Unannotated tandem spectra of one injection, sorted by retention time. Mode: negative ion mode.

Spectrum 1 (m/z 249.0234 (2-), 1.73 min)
[60.566,2.0] [79.956,3.2] [93.033,2.4] [108.021,14.8] [112.984,3.8] [116.995,1.6] [154.973,1.9] [155.988,7.7] [182.987,1.7] [188.996,1.5] [198.998,1.5] [200.996,1.7] [205.160,8.1] [209.003,2.3] [219.051,4.8] [228.989,16.2] [229.011,1.8] [249.022,100.0]

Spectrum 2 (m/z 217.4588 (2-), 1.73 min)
[60.924,5.9] [68.995,5.9] [88.039,3.8] [125.873,3.4] [127.869,100.0] [128.878,5.4] [133.046,2.6] [145.026,17.6] [159.860,23.4] [166.992,3.2] [172.868,2.7] [172.993,32.1] [173.941,2.6] [173.997,2.9] [176.996,4.5] [181.897,8.8] [197.003,5.4] [198.027,4.4]

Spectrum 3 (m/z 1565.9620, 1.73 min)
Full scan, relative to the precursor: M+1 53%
[124.493,33.6] [173.986,32.2] [191.212,33.2] [301.713,39.5] [331.256,33.9] [602.352,33.2] [710.771,100.0]

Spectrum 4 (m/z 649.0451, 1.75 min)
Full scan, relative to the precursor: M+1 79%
[54.951,1.5] [91.898,1.5] [213.015,2.4] [339.739,1.8] [347.014,2.1] [367.020,2.2] [387.025,2.7] [434.026,1.9] [434.806,1.6] [435.023,20.4] [580.054,2.1] [629.038,4.3] [649.046,100.0]

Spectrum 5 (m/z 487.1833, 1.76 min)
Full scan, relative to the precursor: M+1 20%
[73.040,77.4] [85.040,4.9] [86.058,3.2] [173.058,9.6] [179.141,3.9] [186.817,3.8] [215.786,40.3] [259.107,100.0] [269.700,3.5] [426.981,4.5] [487.185,54.9]

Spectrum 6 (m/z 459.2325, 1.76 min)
[78.958,3.4] [191.108,34.2] [199.038,2.5] [219.004,9.5] [245.091,100.0] [459.231,87.4]

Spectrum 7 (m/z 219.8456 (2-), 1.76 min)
[60.670,0.9] [129.866,2.8] [159.893,0.6] [160.841,4.2] [161.857,0.7] [162.839,1.0] [166.866,0.6] [175.993,0.5] [184.877,1.3] [201.835,2.5] [201.880,0.7] [202.887,1.7] [216.693,0.7] [216.713,3.5] [219.846,100.0]

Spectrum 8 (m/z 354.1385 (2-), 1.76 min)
[58.274,2.9] [60.668,4.6] [96.959,21.8] [136.509,3.7] [154.608,3.6] [179.046,3.4] [214.425,3.4] [216.695,21.6] [216.720,7.5] [246.150,95.6] [250.475,4.6] [354.139,100.0]

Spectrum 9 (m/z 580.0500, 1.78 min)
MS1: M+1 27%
[54.987,0.7] [58.057,0.6] [116.837,0.6] [301.703,1.0] [367.035,7.7] [491.042,1.2] [559.035,1.6] [560.042,1.7] [580.050,100.0]

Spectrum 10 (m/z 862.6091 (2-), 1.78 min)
[60.919,95.7] [65.917,33.4] [66.533,36.3] [68.901,31.2] [76.045,33.6] [78.746,30.2] [107.805,37.3] [109.696,40.3] [140.815,33.9] [213.014,100.0] [701.555,81.8] [714.143,35.1]

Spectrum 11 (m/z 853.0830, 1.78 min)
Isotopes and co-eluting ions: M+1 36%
[60.926,45.3] [99.868,19.8] [301.710,78.3] [414.401,27.5] [454.958,19.3] [711.742,40.0] [711.883,42.7] [853.089,100.0]

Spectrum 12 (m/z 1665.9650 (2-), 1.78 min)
[121.567,29.8] [144.406,34.1] [301.709,100.0] [495.006,31.7] [514.635,33.4] [555.540,40.3] [711.889,67.2] [712.026,96.4]

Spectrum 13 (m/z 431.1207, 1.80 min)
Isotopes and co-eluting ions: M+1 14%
[96.959,5.5] [143.050,4.9] [160.842,5.8] [162.838,3.7] [171.055,5.7] [173.058,40.1] [175.042,3.6] [187.098,5.9] [199.017,4.7] [199.037,72.6] [215.164,26.5] [215.191,19.9] [231.012,6.1] [231.075,100.0] [370.993,4.1] [390.991,9.4] [411.005,15.0] [431.118,23.2]

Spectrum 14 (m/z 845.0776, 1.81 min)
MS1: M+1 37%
[127.906,9.0] [215.962,100.0] [301.701,19.5] [845.077,20.6]

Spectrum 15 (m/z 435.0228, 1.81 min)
[215.940,3.3] [215.966,2.4] [233.007,0.6] [307.003,0.6] [327.005,2.1] [347.013,2.6] [374.993,0.9] [395.008,1.0] [415.014,2.3] [435.023,100.0]

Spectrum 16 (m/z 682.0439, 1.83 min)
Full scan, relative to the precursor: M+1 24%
[92.995,4.2] [121.036,3.8] [143.011,18.4] [213.014,35.6] [217.758,15.8] [453.034,100.0] [650.053,7.1] [682.047,47.0]

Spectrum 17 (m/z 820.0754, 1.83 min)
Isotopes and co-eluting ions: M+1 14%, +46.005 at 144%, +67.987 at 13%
[164.186,14.5] [199.959,14.5] [650.716,17.0] [820.076,100.0]

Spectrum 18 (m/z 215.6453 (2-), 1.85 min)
[122.893,2.4] [125.872,100.0] [126.881,6.7] [127.869,5.5] [128.995,2.4] [153.128,3.0] [157.863,29.1] [159.042,3.5] [166.992,4.2] [170.870,4.7] [182.859,2.2] [194.988,9.6] [195.005,2.7] [197.118,2.3] [219.113,2.8]

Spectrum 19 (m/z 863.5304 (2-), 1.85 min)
[164.846,24.9] [213.014,36.2] [219.108,100.0] [295.019,22.6] [367.016,26.4] [387.024,25.7] [435.020,97.0] [580.044,28.3] [650.051,47.1] [880.658,25.0] [1016.744,26.9]

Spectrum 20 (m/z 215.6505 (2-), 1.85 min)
[125.872,100.0] [126.880,8.7] [127.870,6.5] [128.995,2.7] [153.128,2.3] [157.863,30.9] [166.992,5.2] [170.871,4.3] [194.988,7.4] [197.119,3.1] [219.103,5.5]

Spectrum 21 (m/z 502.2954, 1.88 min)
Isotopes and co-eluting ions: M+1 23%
[78.958,2.7] [160.842,2.6] [215.798,13.1] [242.080,3.2] [277.218,100.0] [325.184,2.1]

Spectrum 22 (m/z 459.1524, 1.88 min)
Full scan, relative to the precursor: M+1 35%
[160.841,2.8] [162.838,3.2] [191.107,11.2] [216.274,17.6] [245.091,100.0] [253.064,4.1] [301.703,2.8] [459.152,30.8]

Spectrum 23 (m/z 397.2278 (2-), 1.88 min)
[60.704,1.4] [60.918,1.9] [79.956,1.8] [94.594,1.3] [96.959,35.8] [122.975,1.9] [125.873,1.6] [209.084,1.9] [216.249,3.7] [216.286,5.3] [223.062,1.9] [290.985,1.7] [301.644,1.4] [312.173,2.9] [336.996,1.3] [356.979,2.1] [376.986,1.9] [397.227,100.0]

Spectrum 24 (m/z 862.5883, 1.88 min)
[60.914,88.6] [60.917,64.9] [128.841,40.1] [183.836,40.7] [213.016,53.3] [343.053,38.5] [525.408,38.5] [561.541,41.3] [643.226,44.0] [701.790,100.0]

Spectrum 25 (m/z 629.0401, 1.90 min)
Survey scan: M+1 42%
[111.954,1.7] [214.844,1.5] [219.142,6.7] [311.172,1.6] [609.027,2.2] [629.040,100.0]

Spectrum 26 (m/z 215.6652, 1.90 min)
[153.091,20.9] [153.128,17.9] [157.863,100.0] [166.993,39.4] [170.871,44.7] [171.103,19.2] [194.988,57.8] [197.117,19.7]

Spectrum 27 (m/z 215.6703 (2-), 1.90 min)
[125.872,100.0] [126.880,5.9] [127.870,5.0] [157.863,29.4] [166.993,3.8] [170.871,3.1] [194.987,5.1] [197.119,2.1] [218.689,4.9]

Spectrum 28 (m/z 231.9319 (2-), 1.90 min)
[84.938,20.9] [99.925,81.0] [100.933,35.4] [113.941,14.5] [115.920,65.6] [116.928,57.5] [127.870,42.7] [129.935,29.4] [142.944,32.1] [143.951,46.9] [144.922,24.9] [147.946,14.6] [175.942,100.0] [181.897,24.7] [186.934,46.5] [187.941,56.2] [204.884,13.9] [218.691,27.0]

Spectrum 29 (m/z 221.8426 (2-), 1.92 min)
[60.565,0.7] [154.062,1.2] [154.991,0.6] [161.894,0.5] [162.838,5.0] [176.836,1.1] [177.035,0.9] [184.875,0.7] [194.042,1.5] [200.994,0.5] [203.832,2.3] [203.876,0.7] [204.885,1.1] [213.396,0.5] [219.060,1.9] [219.846,0.8] [221.843,100.0] [239.851,0.7]

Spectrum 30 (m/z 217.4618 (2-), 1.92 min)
[60.923,5.5] [68.995,3.9] [79.718,2.1] [122.894,2.3] [126.874,2.9] [127.869,100.0] [128.877,6.0] [145.027,11.3] [159.859,25.4] [166.992,2.5] [172.868,2.5] [172.992,22.7] [173.996,2.8] [176.997,2.1] [181.898,8.2] [184.860,2.3] [196.985,2.3] [197.003,3.1]

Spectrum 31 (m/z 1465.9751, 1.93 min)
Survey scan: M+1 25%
[181.138,11.0] [216.895,100.0] [301.699,14.2] [1013.056,14.9] [1175.504,14.8] [1305.980,16.3]

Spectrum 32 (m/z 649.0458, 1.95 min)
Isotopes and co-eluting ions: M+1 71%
[213.013,3.4] [326.062,1.3] [327.107,1.3] [335.909,1.6] [347.011,2.6] [367.017,2.5] [387.027,1.4] [435.023,19.7] [481.002,1.4] [489.261,1.4] [580.048,2.3] [629.040,3.7] [649.046,100.0]

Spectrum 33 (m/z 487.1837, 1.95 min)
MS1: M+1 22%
[73.040,62.0] [75.963,3.3] [85.040,6.7] [85.925,3.2] [160.841,4.2] [173.058,7.0] [219.024,18.2] [259.107,100.0] [362.770,3.7] [446.990,4.7] [487.182,58.1]

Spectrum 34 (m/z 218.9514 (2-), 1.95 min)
[60.568,14.2] [89.023,11.8] [127.869,17.5] [129.866,26.9] [132.990,12.3] [160.842,100.0] [166.866,15.2] [170.986,22.0] [171.003,10.4] [174.989,79.3] [175.036,19.0] [178.992,35.2] [190.992,16.9] [198.982,28.5] [198.999,28.9] [201.835,20.2] [201.880,11.5] [202.887,10.6]

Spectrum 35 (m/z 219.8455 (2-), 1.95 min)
[60.791,0.6] [129.867,2.7] [160.842,4.1] [161.856,0.6] [162.838,0.7] [184.876,1.1] [201.834,2.4] [201.880,0.8] [202.887,1.5] [215.534,0.7] [215.560,2.8] [219.845,100.0]

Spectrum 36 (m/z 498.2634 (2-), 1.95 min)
[59.013,9.2] [60.791,17.8] [82.435,6.7] [83.107,7.4] [210.273,7.1] [215.543,100.0] [223.449,8.4] [257.227,15.2] [301.217,74.3] [311.170,14.0] [355.760,7.1] [479.003,9.7]

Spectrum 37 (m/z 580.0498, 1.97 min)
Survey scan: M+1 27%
[60.919,2.3] [78.958,1.0] [86.952,0.7] [132.033,0.7] [367.036,9.1] [431.886,0.9] [491.048,1.5] [559.032,1.7] [560.044,2.0] [580.050,100.0]

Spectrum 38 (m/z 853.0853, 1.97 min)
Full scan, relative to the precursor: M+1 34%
[82.006,21.7] [99.957,18.5] [163.949,20.5] [213.016,31.4] [219.125,92.9] [395.214,21.6] [421.972,19.0] [648.581,19.4] [853.075,100.0]

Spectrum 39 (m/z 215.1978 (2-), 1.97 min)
[116.995,3.0] [122.894,4.3] [125.872,100.0] [126.881,6.6] [127.869,3.6] [128.996,2.9] [157.863,26.5] [159.043,4.4] [166.992,8.9] [170.871,3.8] [182.860,7.3] [194.988,12.7] [195.006,3.5] [197.118,3.4] [219.090,2.2] [219.120,4.5]

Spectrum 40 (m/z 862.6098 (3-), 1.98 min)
[219.113,100.0] [219.139,48.3]

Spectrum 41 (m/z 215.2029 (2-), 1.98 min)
[125.872,100.0] [126.881,8.3] [127.869,5.0] [128.995,3.9] [153.129,2.9] [157.863,26.6] [159.043,2.2] [166.992,6.5] [170.870,4.5] [182.859,4.7] [194.987,11.4] [195.006,3.3] [197.118,2.2] [219.112,6.5]

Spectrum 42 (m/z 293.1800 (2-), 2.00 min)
[60.919,1.7] [96.959,49.1] [252.990,1.5] [272.998,1.1] [293.180,100.0]

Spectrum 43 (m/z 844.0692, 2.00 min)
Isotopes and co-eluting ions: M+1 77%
[67.918,32.1] [157.990,35.0] [219.011,100.0] [219.037,68.6] [516.597,40.1] [571.422,39.9]

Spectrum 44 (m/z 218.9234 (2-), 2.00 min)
[60.565,10.0] [122.545,8.2] [127.869,10.0] [129.867,17.3] [132.989,10.9] [160.842,100.0] [161.856,9.3] [170.987,22.6] [174.990,76.3] [175.036,17.1] [178.992,32.8] [184.876,13.2] [190.991,27.1] [198.982,35.0] [199.000,41.6] [201.835,25.9] [201.881,10.0] [202.887,13.3]

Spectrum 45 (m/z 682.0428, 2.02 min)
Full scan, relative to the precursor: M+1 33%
[50.038,4.4] [80.915,3.2] [92.995,3.7] [138.129,3.7] [143.011,16.7] [213.014,40.5] [229.009,4.6] [239.011,4.6] [340.990,4.0] [453.034,100.0] [650.054,8.0] [682.044,41.6]

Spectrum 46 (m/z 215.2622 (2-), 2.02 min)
[122.894,2.7] [125.872,100.0] [126.880,4.3] [127.870,3.7] [128.995,2.2] [153.129,2.1] [157.863,27.1] [159.042,2.7] [166.992,6.0] [170.870,3.5] [182.860,5.0] [194.988,12.1] [195.006,2.6] [197.119,2.5] [219.121,5.9]

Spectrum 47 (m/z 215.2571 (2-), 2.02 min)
[60.563,3.0] [122.893,3.9] [125.872,100.0] [126.880,7.1] [127.870,4.1] [128.995,4.1] [153.128,3.6] [157.863,25.3] [159.042,3.3] [166.992,7.3] [170.870,2.8] [182.859,4.3] [194.987,12.5] [195.006,2.9] [197.117,2.9] [219.120,5.2]

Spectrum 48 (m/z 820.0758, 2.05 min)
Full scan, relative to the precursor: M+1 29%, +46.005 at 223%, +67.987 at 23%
[60.916,27.7] [141.007,14.3] [702.461,20.3] [820.080,100.0]

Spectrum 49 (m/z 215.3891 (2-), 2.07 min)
[60.924,2.5] [122.893,2.2] [125.872,100.0] [126.880,8.1] [127.870,3.7] [128.995,2.2] [153.128,2.4] [157.863,28.0] [159.042,2.8] [166.992,6.4] [170.870,2.9] [182.859,4.5] [194.987,10.0] [195.006,2.7] [219.096,2.7]

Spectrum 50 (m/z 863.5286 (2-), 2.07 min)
[199.838,22.6] [213.014,20.4] [219.098,23.0] [219.115,100.0] [239.543,21.2] [301.700,23.8] [304.630,22.6] [367.015,23.7] [387.021,24.4] [435.019,55.6] [580.049,31.9]

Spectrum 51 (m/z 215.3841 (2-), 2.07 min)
[122.894,4.0] [125.872,100.0] [126.880,7.1] [127.870,4.6] [128.996,2.7] [153.129,2.4] [157.863,29.4] [159.043,2.7] [166.992,6.7] [170.871,3.1] [182.859,3.7] [194.988,10.0] [219.105,6.7]

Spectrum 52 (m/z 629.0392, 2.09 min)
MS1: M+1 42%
[138.902,1.6] [215.777,3.6] [215.802,14.9] [629.040,100.0]

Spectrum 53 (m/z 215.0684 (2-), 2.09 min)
[116.995,2.1] [122.893,3.2] [125.872,100.0] [126.880,9.6] [127.870,4.4] [128.995,4.3] [153.128,3.9] [157.863,30.8] [159.042,5.9] [166.992,8.7] [167.009,2.2] [170.871,4.3] [182.859,8.9] [194.987,19.3] [195.007,5.7] [197.119,4.0] [215.069,6.8] [219.134,8.5]

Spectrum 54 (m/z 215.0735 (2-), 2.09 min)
[60.770,3.4] [60.773,2.4] [116.995,2.9] [125.872,100.0] [126.880,7.5] [127.870,3.9] [128.995,4.5] [153.128,5.6] [157.863,24.9] [159.042,4.0] [164.995,2.5] [166.992,8.7] [170.871,3.7] [182.860,6.5] [194.987,13.8] [195.006,3.8] [197.120,3.2] [215.070,4.6]

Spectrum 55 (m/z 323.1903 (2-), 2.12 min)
[55.075,1.4] [60.726,3.3] [96.959,31.2] [153.456,1.3] [191.497,1.4] [199.172,1.8] [216.054,3.1] [216.079,12.1] [216.990,1.6] [262.996,3.5] [283.001,1.5] [301.659,2.5] [302.990,6.6] [323.192,100.0]

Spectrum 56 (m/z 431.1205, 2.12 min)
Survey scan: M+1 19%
[57.008,3.9] [143.050,5.0] [152.996,3.4] [160.842,9.8] [162.838,4.2] [171.056,7.0] [173.058,38.3] [187.098,4.0] [199.017,3.4] [199.037,67.0] [215.985,36.1] [231.010,5.0] [231.075,100.0] [311.172,4.0] [370.991,4.3] [390.995,7.3] [411.004,15.4] [431.118,19.1]

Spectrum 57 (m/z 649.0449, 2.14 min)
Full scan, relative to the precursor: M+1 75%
[111.036,1.5] [213.015,3.0] [347.014,1.9] [378.973,1.4] [387.028,2.8] [403.031,1.5] [435.023,21.1] [580.053,3.8] [629.042,3.3] [649.046,100.0]

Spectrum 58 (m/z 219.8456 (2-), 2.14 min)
[129.866,1.9] [160.842,3.3] [184.876,1.0] [201.835,2.4] [201.879,0.9] [202.886,1.8] [215.601,0.9] [215.627,1.9] [219.845,100.0]

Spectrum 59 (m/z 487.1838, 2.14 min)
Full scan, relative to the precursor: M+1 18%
[73.040,65.0] [85.040,7.8] [121.854,3.2] [173.058,8.1] [178.847,3.2] [259.107,100.0] [306.835,4.0] [487.184,59.4]

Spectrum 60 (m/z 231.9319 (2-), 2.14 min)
[84.938,17.9] [99.925,72.3] [100.933,28.7] [115.920,54.2] [116.928,41.8] [127.869,41.7] [129.936,28.5] [134.046,15.0] [142.944,31.3] [143.951,42.1] [144.923,24.2] [157.931,12.5] [175.941,100.0] [181.898,24.5] [186.934,44.8] [187.942,53.7] [218.695,21.5] [218.925,12.5]

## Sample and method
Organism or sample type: Danio rerio
Acquired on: Thermo Q Exactive HF-X Orbitrap
Preparation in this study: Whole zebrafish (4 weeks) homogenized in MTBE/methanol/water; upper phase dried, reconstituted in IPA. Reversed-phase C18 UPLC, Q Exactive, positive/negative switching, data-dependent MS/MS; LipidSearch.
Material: muscle
Time: 4 weeks
Genotype: tango2 mutant
Method: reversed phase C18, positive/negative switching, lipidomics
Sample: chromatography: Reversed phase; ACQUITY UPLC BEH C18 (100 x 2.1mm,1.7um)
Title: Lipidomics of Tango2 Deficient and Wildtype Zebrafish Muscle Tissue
